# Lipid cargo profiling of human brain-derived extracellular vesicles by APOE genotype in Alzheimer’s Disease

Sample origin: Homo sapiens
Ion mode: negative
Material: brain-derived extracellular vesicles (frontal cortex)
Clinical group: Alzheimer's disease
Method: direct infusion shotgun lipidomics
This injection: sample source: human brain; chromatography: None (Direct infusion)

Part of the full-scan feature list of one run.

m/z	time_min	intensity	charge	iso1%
867.522	1.07	6.2e4	-	-
872.567	1.07	5.0e4	-	-
832.513	1.08	6.9e4	-	-
934.944	1.08	5.7e4	-	-
620.943	1.08	5.6e4	-	-
715.573	1.09	5.2e4	-	-
896.493	1.10	4.4e4	-	-
754.577	1.11	5.6e4	-	-
857.541	1.11	5.3e4	-	-
805.543	1.12	5.6e4	-	-
631.509	1.12	4.7e4	-	-
763.511	1.12	6.5e4	-	-
870.515	1.12	5.8e4	-	-
641.351	1.13	6.5e4	-	-
853.848	1.13	6.4e4	-	-
562.315	1.13	6.0e4	-	-
721.504	1.14	5.3e4	-	-
602.177	1.14	4.8e4	-	-
821.858	1.15	6.8e4	-	-
845.537	1.15	6.8e4	-	-
918.544	1.15	5.9e4	-	-
851.639	1.15	5.5e4	-	-
587.319	1.15	5.3e4	-	-
783.537	1.15	5.1e4	-	-
914.505	1.15	5.0e4	-	-
559.287	1.15	4.6e4	-	-
819.616	1.16	5.7e4	-	-
729.546	1.16	5.5e4	-	-
865.504	1.16	5.3e4	-	-
711.498	1.18	3.9e4	-	-
562.589	1.19	5.1e4	-	-
954.844	1.19	3.8e4	-	-
785.514	1.19	6.1e4	-	-
740.012	1.20	6.7e4	-	-
835.569	1.20	6.3e4	-	-
830.593	1.20	5.0e4	-	-
558.237	1.20	4.9e4	-	-
813.512	1.21	4.5e4	-	-
709.945	1.23	5.7e4	-	-
740.524	1.23	4.9e4	-	-
828.504	1.24	6.8e4	-	-
793.559	1.24	5.7e4	-	-
745.523	1.25	6.7e4	-	-
626.952	1.25	6.5e4	-	-
851.528	1.25	6.0e4	-	-
841.537	1.25	5.4e4	-	-
647.466	1.25	4.6e4	-	-
620.357	1.25	4.5e4	-	-
960.937	1.26	6.8e4	-	-
949.567	1.26	6.2e4	-	-
780.590	1.26	6.0e4	-	-
804.956	1.26	5.9e4	-	-
919.676	1.26	5.9e4	-	-
736.406	1.26	5.4e4	-	-
857.541	1.26	4.9e4	-	-
854.521	1.26	6.5e4	-	-
782.568	1.26	6.3e4	-	-
763.512	1.26	6.0e4	-	-
823.629	1.27	6.2e4	-	-
755.543	1.27	5.0e4	-	-
737.512	1.28	6.6e4	-	-
830.554	1.28	6.1e4	-	-
899.531	1.28	6.1e4	-	-
846.505	1.28	6.0e4	-	-
811.547	1.28	6.0e4	-	-
799.552	1.28	5.9e4	-	-
799.533	1.28	5.8e4	-	-
912.570	1.28	5.3e4	-	-
833.631	1.28	5.2e4	-	-
627.532	1.28	4.9e4	-	-
715.004	1.28	4.1e4	-	-
681.579	1.29	6.4e4	-	-
936.843	1.30	6.6e4	-	-
870.515	1.30	6.5e4	-	-
872.567	1.30	5.8e4	-	-
842.934	1.31	5.9e4	-	-
785.512	1.33	6.0e4	-	-
742.334	1.33	5.6e4	-	-
650.368	1.33	6.3e4	-	-
918.545	1.33	5.6e4	-	-
856.499	1.34	6.7e4	-	-
788.583	1.34	5.5e4	-	-
971.945	1.34	5.5e4	-	-
828.505	1.34	5.2e4	-	-
753.547	1.34	4.5e4	-	-
872.640	1.35	6.8e4	-	-
826.941	1.35	6.7e4	-	-
842.627	1.35	6.6e4	-	-
700.602	1.35	6.2e4	-	-
835.569	1.36	5.9e4	-	-
934.944	1.36	5.3e4	-	-
585.435	1.36	4.6e4	-	-
819.616	1.37	6.0e4	-	-
838.525	1.37	5.9e4	-	-
811.570	1.38	6.7e4	-	-
606.378	1.38	6.2e4	-	-
875.613	1.38	6.0e4	-	-
632.493	1.40	6.3e4	-	-
760.950	1.40	6.2e4	-	-
793.505	1.40	6.9e4	-	-
